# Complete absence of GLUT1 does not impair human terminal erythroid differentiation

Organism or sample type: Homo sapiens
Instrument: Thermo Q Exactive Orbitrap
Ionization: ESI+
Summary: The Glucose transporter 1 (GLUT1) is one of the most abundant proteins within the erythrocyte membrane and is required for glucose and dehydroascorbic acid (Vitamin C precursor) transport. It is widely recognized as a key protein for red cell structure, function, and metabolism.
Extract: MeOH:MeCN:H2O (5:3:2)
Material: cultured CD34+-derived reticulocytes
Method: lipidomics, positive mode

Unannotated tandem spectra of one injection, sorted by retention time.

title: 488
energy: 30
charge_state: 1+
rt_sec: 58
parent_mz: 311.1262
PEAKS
92.105,100
92.100,71
95.957,47
186.914,46

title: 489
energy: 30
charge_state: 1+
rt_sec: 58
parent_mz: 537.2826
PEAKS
92.102,100
537.276,57
432.924,51
184.994,48
399.703,46
474.654,45
430.980,45

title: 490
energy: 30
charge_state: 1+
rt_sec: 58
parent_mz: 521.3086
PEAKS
521.308,100
92.101,30
286.016,27
195.147,26
93.934,26
121.990,25

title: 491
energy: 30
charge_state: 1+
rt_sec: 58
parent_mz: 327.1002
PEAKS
168.990,100
140.995,64
98.984,63
92.042,30
60.942,26

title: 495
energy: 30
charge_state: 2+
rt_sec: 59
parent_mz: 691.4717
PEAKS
133.086,100
898.169,44
178.542,43
370.453,43
598.839,41
244.948,41
320.909,40
115.252,37

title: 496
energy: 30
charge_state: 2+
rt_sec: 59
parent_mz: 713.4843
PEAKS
608.760,100
1284.879,96
887.150,88
115.057,80
105.670,79
323.592,77
123.907,77
441.138,74
208.754,73

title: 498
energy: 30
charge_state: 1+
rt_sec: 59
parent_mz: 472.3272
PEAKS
92.101,100
249.149,82
426.230,73
356.814,68
212.847,67
108.847,66
116.069,63
96.013,62

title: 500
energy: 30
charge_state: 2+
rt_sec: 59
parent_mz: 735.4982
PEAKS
701.050,100
345.425,91
358.961,84
839.371,84
165.319,79
464.748,79
105.819,75

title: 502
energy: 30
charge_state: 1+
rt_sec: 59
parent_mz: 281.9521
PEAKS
104.993,100
216.997,40
266.716,34
90.985,33
210.996,33
77.952,30
140.861,30

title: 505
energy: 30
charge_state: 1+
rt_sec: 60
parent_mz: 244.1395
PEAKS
119.019,100
161.066,97
142.035,67
179.076,58
101.009,32
137.029,30
160.045,22
124.025,8
184.082,8
179.041,6
92.105,5
179.979,5

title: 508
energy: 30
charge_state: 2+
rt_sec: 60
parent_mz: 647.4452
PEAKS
133.086,100
92.101,48
816.208,29
182.903,26
99.338,25
662.080,24
256.303,24
165.484,24
114.838,23
115.919,22

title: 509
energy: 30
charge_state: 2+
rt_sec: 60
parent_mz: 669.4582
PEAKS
133.086,100
1321.139,95
1024.729,89
1104.985,82
361.096,72
533.391,70
158.822,70
216.348,69
256.903,66
95.185,59

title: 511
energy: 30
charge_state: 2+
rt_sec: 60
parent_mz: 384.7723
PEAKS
102.092,100
384.769,60
73.323,38
86.391,37
101.872,36
139.104,35
566.590,35
78.006,34
66.051,32
57.589,30
67.405,27
59.738,26

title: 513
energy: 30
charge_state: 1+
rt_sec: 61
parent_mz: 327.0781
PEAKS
327.078,100
168.990,58
140.995,30
98.985,27
145.193,19
246.204,18
84.968,16

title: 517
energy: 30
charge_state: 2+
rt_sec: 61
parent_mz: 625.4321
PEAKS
133.086,100
89.060,96
92.101,73
927.419,32
577.517,32
92.107,31
301.650,31
791.094,30
299.043,30
158.271,29
346.613,28
156.965,27
135.818,27
166.934,27
142.179,26
201.180,26
87.361,24

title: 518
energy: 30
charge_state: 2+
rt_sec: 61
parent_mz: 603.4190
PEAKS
89.060,100
133.086,52
177.112,25
785.261,22
549.268,20
174.234,18
495.878,18
484.223,18
92.105,17
102.068,17
90.341,17
85.102,16
281.255,16

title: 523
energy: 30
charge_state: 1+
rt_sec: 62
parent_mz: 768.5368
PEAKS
768.535,100
102.091,61
120.953,45
256.984,45
92.105,41

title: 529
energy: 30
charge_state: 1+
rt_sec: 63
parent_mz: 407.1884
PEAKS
59.061,100
92.103,6

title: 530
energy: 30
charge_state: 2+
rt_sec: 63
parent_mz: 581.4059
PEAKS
89.060,100
133.086,85
177.112,30
514.558,30
948.135,29
1040.328,29
669.627,27
200.337,27
776.814,26
587.281,25
177.449,25
268.409,25
278.868,24

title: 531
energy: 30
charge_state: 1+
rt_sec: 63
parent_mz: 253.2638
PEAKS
253.264,100
92.105,3
92.101,3
249.867,2
109.101,2
85.076,1

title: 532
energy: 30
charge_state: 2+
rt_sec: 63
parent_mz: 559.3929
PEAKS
89.060,100
133.086,71
92.105,22
727.697,18
820.887,16
300.273,15
95.088,15
249.622,15
318.205,14
166.123,14
90.738,14
77.810,14
81.507,12

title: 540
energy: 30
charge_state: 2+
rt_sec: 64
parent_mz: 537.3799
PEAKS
89.061,100
133.086,68
92.102,31
831.457,24
757.750,20
81.857,18
100.961,17
80.478,16
89.912,16
91.789,15
104.580,15

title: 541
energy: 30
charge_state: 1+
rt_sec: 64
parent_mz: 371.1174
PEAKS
91.058,100
285.009,68
92.105,63
371.119,58
73.048,50
129.055,43
92.100,36
297.951,34
261.160,33

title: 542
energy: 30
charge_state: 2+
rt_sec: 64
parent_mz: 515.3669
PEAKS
89.060,100
133.086,38
177.112,31
92.102,24
87.044,23
85.102,23
965.770,18
264.344,17
529.198,16
232.207,16
831.950,16
436.722,16
868.721,16
328.104,15
105.379,15
215.682,15
166.364,14
138.316,13

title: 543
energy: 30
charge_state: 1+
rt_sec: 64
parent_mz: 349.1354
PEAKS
147.081,100
80.230,19
98.348,18
90.933,17
74.258,16

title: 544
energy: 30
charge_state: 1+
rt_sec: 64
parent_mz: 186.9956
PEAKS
104.993,100
92.101,15
92.106,13
106.946,11
90.053,11
50.904,9

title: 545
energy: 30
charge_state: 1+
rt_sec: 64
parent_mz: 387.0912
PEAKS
92.101,100
92.106,93
306.772,67
306.248,63
59.061,54

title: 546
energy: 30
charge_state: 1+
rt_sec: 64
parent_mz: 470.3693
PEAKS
89.060,100
116.075,78
286.801,71
387.338,60

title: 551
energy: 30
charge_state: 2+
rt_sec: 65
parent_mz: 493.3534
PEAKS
89.060,100
133.086,69
177.112,28
660.804,22
704.757,21
273.412,21
498.538,20
99.837,20
77.664,19
354.779,18
92.105,18
94.241,17
69.870,16
107.115,16
109.766,16
80.055,16
210.719,16
73.969,16
69.900,15

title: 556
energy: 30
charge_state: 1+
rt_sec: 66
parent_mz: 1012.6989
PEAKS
482.243,100
92.102,98
762.114,88
937.809,85
498.927,82
310.994,81
208.007,79
213.062,76
474.714,73
107.123,73
564.632,71
170.850,70
548.301,69
657.534,68

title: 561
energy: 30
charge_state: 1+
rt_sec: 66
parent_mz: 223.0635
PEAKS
223.064,100
92.101,55
98.976,51
149.023,50
116.987,38
92.106,30
157.048,27

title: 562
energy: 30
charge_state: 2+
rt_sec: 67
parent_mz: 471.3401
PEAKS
133.086,100
92.104,94
89.060,84
72.372,26
198.436,26
216.194,26
75.801,26
184.180,25
473.893,24
416.023,24
205.300,24
477.253,23
127.786,21
73.784,20

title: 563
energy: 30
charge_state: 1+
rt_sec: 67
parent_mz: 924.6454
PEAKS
89.060,100
620.929,95
210.953,95
92.103,89
299.198,77
427.164,74

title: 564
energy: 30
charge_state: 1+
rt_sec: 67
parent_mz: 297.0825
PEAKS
92.103,100
59.061,94
283.029,62
256.264,44
152.860,29
92.899,28

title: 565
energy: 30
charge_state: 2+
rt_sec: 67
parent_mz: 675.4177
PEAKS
105.070,100
223.074,39
508.854,29
133.086,29
211.876,26

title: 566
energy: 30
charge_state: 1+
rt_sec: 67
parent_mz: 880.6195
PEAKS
89.060,100
92.104,99
474.377,34
476.891,33
849.163,31
704.260,30
735.124,30
471.971,29
92.099,27
82.929,25

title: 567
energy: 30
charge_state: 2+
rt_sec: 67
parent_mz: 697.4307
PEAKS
105.070,100
877.383,53
1133.093,51
540.314,48
592.637,45
229.128,41
156.347,40
471.901,40

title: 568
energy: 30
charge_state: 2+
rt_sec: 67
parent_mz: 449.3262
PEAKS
133.086,100
89.060,85
177.113,38
282.848,35
199.023,27
324.770,27
105.255,25
87.991,25
124.843,23
67.516,23
84.995,21

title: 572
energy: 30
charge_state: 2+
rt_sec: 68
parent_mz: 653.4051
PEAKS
105.070,100
92.105,61
133.086,25
438.502,20
698.819,19
347.749,17
198.910,17
340.419,16

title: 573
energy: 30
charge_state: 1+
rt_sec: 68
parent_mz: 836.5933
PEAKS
89.060,100
92.104,85
133.085,53
185.239,30
92.099,27

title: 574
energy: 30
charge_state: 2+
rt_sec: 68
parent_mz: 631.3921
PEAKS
105.070,100
92.104,22
89.060,21
133.086,20
1138.308,15
111.573,12
248.814,11
131.173,10
281.926,10
121.806,9

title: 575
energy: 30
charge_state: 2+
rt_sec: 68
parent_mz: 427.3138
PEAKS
89.060,100
92.104,76
119.191,34
194.849,33
66.674,32
161.348,32
65.069,31
105.260,30
69.715,29
83.541,29
72.001,27
131.126,27

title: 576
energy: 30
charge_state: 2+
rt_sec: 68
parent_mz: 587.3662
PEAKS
105.070,100
89.060,45
133.086,31
1087.679,26
198.819,26
414.811,25
1165.064,25
324.950,24
392.328,24
643.982,24
87.911,22
223.780,22
285.975,22
157.601,21

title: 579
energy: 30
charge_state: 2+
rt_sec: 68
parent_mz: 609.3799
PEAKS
105.070,100
89.060,29
856.733,20
856.581,18
364.128,17
576.236,17
92.104,16
180.148,16
87.044,16
182.928,16
616.469,15

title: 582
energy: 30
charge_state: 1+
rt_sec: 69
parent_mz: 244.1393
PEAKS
119.019,100
161.066,97
142.035,68
179.076,52
137.030,25
101.009,25
160.046,19
124.024,6
143.055,6
184.082,5

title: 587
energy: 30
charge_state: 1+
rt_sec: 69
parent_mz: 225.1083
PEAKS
142.035,100
119.019,66
161.066,35
179.076,23
160.045,23
137.029,17
101.009,15
124.024,14
165.051,5

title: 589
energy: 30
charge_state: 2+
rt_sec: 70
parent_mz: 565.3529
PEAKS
105.070,100
89.060,24
92.101,18
225.128,13
92.106,12
88.849,12
121.065,12
127.398,12
152.980,11
162.708,11
89.099,10
99.929,10
141.435,9

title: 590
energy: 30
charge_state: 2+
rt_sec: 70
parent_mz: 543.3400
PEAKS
105.070,100
89.060,35
409.745,18
371.306,17
249.479,17
77.909,16
120.635,16
279.458,16
173.110,16
211.986,16
470.892,15

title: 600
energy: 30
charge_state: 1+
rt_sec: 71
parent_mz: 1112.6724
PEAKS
1054.649,100
105.070,95
857.267,89
351.000,71
313.921,70
561.253,69
585.978,68
462.045,67
164.893,64
890.590,63
341.231,61
413.093,61
188.114,60
144.924,57

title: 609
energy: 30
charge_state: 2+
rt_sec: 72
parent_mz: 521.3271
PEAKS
105.070,100
89.061,20
133.086,20
92.104,15
231.102,12
493.325,9
412.663,9
182.621,9
675.932,9
359.835,9
111.701,8
125.955,8
390.027,8
73.612,8
142.611,8
76.809,8
90.253,8
125.019,8
79.128,8
74.966,7

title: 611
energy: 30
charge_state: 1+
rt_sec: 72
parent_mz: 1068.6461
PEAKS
92.102,100
754.745,28
852.225,26
882.741,24
400.675,23
656.542,22
106.968,19
99.971,19
